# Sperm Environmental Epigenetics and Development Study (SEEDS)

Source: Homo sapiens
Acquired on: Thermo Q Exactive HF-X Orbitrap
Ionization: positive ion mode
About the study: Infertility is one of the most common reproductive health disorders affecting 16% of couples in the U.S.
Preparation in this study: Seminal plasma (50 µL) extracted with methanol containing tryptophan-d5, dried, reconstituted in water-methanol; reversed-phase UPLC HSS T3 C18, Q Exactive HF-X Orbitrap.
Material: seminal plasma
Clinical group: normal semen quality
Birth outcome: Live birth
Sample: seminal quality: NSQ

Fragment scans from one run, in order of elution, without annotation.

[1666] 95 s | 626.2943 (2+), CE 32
strong (>30%): 604.7983 604.3013
medium (5-30%): 595.7870 568.3292 431.2740 158.0925 110.0718
weak (<5%): 939.4744 824.4477 596.2831 582.7773 559.7747 269.1230 226.0827 141.0663 129.1021 113.0709 101.0710

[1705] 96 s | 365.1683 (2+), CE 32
strong (>30%): 116.0706 87.0554 70.0653
medium (5-30%): 615.2672 598.2336 581.2072 501.2376 386.2135 348.1382 339.6274 327.1358 308.1331 255.1088 212.0651 184.0709 98.0235 88.0395 70.0288

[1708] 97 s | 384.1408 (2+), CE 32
strong (>30%): 384.1411 375.1360 284.0664 254.1250
medium (5-30%): 399.0982 375.6340 366.6227 335.6130 326.6113 318.6004 310.0822 269.5906 269.0964 268.0227 267.0400 195.0769 140.0824 70.0653

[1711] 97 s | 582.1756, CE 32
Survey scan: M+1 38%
strong (>30%): 401.1020 238.0388
medium (5-30%): 256.0486 220.0294 192.0332 165.9928 147.9830
weak (<5%): 383.0876 356.0796 194.0486 184.0052 56.9650

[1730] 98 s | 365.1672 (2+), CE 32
strong (>30%): 116.0706 87.0554 70.0653
medium (5-30%): 615.2656 581.2010 501.2444 386.2119 348.1436 339.6296 327.1399 318.6263 212.0670 184.0726 167.0443 112.0873 98.0238 88.0393 70.0294

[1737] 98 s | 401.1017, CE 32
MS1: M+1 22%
strong (>30%): 401.1012 256.0489 238.0384
medium (5-30%): 356.0818 220.0274 206.0115 194.0482 192.0335 184.0043 165.9932 147.9834 110.0706 56.9650
weak (<5%): 384.0741 383.0865 224.0205 159.0763 88.0382

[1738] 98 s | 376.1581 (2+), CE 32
strong (>30%): 376.1573
medium (5-30%): 367.6457 327.6319 110.0711 70.0652
weak (<5%): 729.3240 386.2116 366.1009 328.1285 318.6219 229.0914 212.0640 196.0621 195.0858 182.0807 149.0815 116.0700 87.0550

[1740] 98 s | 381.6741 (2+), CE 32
strong (>30%): 373.1695 372.6691 323.0445 247.1071 136.0759 110.0713 84.0443
medium (5-30%): 470.2380 441.1899 276.1564 265.1196 202.0875 195.0874 167.0928 148.0593 129.1017 102.0550 84.0810

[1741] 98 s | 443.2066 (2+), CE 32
strong (>30%): 443.2060 434.2021 110.0714
medium (5-30%): 643.3022 486.2677 434.7017 425.1923 399.6902 391.1856 390.6842 378.6827 376.6871 367.6805 201.1240 183.1132 102.0555 84.0441 72.0806

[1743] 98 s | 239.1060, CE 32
strong (>30%): 195.0741 142.0476
medium (5-30%): 131.1180 98.0213
weak (<5%): 138.0519

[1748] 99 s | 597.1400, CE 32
strong (>30%): 569.2493 411.0957 402.0997 372.0789 333.1865 326.0734 110.0715 70.0657
medium (5-30%): 52.9545

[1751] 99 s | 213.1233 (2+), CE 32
strong (>30%): 213.1264 116.0707 110.0714 70.0653
medium (5-30%): 196.0589
weak (<5%): 195.0894 183.9121 171.0769 167.0925 156.0761 129.1395 88.0754 84.0806

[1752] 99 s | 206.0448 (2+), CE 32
strong (>30%): 183.5344 84.0445
medium (5-30%): 283.0253 255.0278 211.0396 203.0340 193.0307 192.5397 191.9716 177.9551 159.9460 147.5417 145.9663 142.0175 140.0015 127.9565 116.0537 102.0551

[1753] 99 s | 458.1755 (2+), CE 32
strong (>30%): 187.0711 159.0766 120.0657 110.0714 88.0394
medium (5-30%): 729.2925 712.2435 482.1625 449.6638 449.1686 440.6586 253.0934 141.0655 102.0554 99.0554 87.0553 84.0447 74.0603

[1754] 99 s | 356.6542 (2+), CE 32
strong (>30%): 116.0707 110.0714 84.0445 70.0652
medium (5-30%): 339.6255 311.1049 228.1709 227.0657 209.1403 209.0560 199.0710 181.0609 130.0502 112.0871 102.0549 88.0393 87.0554 70.0292

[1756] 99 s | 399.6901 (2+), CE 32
strong (>30%): 399.6909 390.6855 156.0769 110.0716
medium (5-30%): 643.2977 486.2646 391.1842 385.2196 335.1678 241.1280 201.1260 183.1123 115.0867 112.0869 102.0550 84.0445 72.0807 70.0652

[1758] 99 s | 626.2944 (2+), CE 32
strong (>30%): 604.8005 604.3032
medium (5-30%): 595.7910 431.2792 158.0921 129.1027 113.0709 110.0716
weak (<5%): 824.4560 596.2818 568.3332 529.2186 525.7651 209.0583 181.0625 112.0865 101.0706 90.0369

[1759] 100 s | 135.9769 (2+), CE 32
strong (>30%): 119.0493 91.0544
medium (5-30%): 118.0655
weak (<5%): 109.0652 107.0480

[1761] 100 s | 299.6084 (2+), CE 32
strong (>30%): 283.0342 281.0510
medium (5-30%): 302.0608 285.0269 284.0348 282.0515 267.0038 265.0202 156.0769 110.0715 73.0468
weak (<5%): 268.9926 267.1083 266.0195 229.5697 215.5726 140.0338 136.0391

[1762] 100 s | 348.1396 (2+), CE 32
strong (>30%): 116.0702 70.0653
medium (5-30%): 581.2084 580.2206 564.1803 563.1866 466.1786 339.6265 291.1031 255.1113 196.0618 112.0870 98.0241 70.0288
weak (<5%): 449.1477 386.2164 302.7721 136.0627

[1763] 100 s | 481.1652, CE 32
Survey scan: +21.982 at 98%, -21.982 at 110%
strong (>30%): 481.1627 353.1035
medium (5-30%): 436.1395 360.8543 335.0917 319.8028 266.0750 110.0706 84.0807

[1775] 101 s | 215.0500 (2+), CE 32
strong (>30%): 192.5399 183.5341 84.0444 72.0808
medium (5-30%): 300.0493 283.0222 211.0388 206.0452 203.0338 196.9187 193.0310 185.0232 170.0519 158.9770 129.0655 127.1226 102.0545 84.0806

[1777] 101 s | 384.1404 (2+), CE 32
strong (>30%): 384.1413 375.6319 375.1357 284.0672 254.1248
medium (5-30%): 366.6216 335.6149 327.1054 326.6136 318.6004 310.0836 269.5898 269.0967 268.0278 267.0406 195.0774 87.0552 70.0654

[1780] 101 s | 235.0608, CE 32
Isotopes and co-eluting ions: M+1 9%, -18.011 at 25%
strong (>30%): 235.0607
weak (<5%): 217.0488 216.9972 215.0222 207.1118 207.0185 195.0837 116.9629 110.0713 106.0494 102.0551 84.0443 54.0672

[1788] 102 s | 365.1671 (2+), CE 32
strong (>30%): 116.0707 87.0553 70.0652
medium (5-30%): 615.2686 598.2320 581.1990 501.2408 386.2086 348.1417 318.6223 255.1099 212.0670 184.0721 167.0458 112.0867 98.0236 88.0391 70.0287

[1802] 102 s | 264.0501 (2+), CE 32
strong (>30%): 281.0190 223.0032 187.0025 168.9921 150.9817 133.0496 115.0391 113.0346 110.9754 85.0284 73.0284 57.0338
medium (5-30%): 395.0508 253.0130 241.0130 211.0023 198.0294 55.0182

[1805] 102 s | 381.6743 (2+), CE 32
strong (>30%): 373.1691 372.6691 247.1075 136.0757 110.0713 84.0446
medium (5-30%): 470.2323 381.6756 363.6616 276.1559 265.1158 202.0881 195.0878 178.0615 167.0925 129.1020 102.0552 84.0807

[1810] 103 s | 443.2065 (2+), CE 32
strong (>30%): 443.2064 434.2015 110.0714
medium (5-30%): 643.3046 615.3091 514.2637 434.7014 425.1949 399.6927 390.6851 378.6849 376.6878 367.6826 201.1233 183.1128 102.0548 84.0444 72.0808

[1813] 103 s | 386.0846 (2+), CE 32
strong (>30%): 395.0507 264.0511 263.0087 133.0496 113.0346
medium (5-30%): 283.0247 264.5522 223.0023 211.0027 208.0367 207.0349 198.0291 168.9923 150.9816 115.0390 85.0286 73.0284 57.0338

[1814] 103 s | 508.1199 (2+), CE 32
strong (>30%): 264.0506
medium (5-30%): 527.0917 395.0509 386.0839 283.0235 264.5511 263.0082 223.0026 211.0033 208.0367 207.0351 198.0291 168.9922 150.9811 133.0496 115.0391 113.0346 85.0285
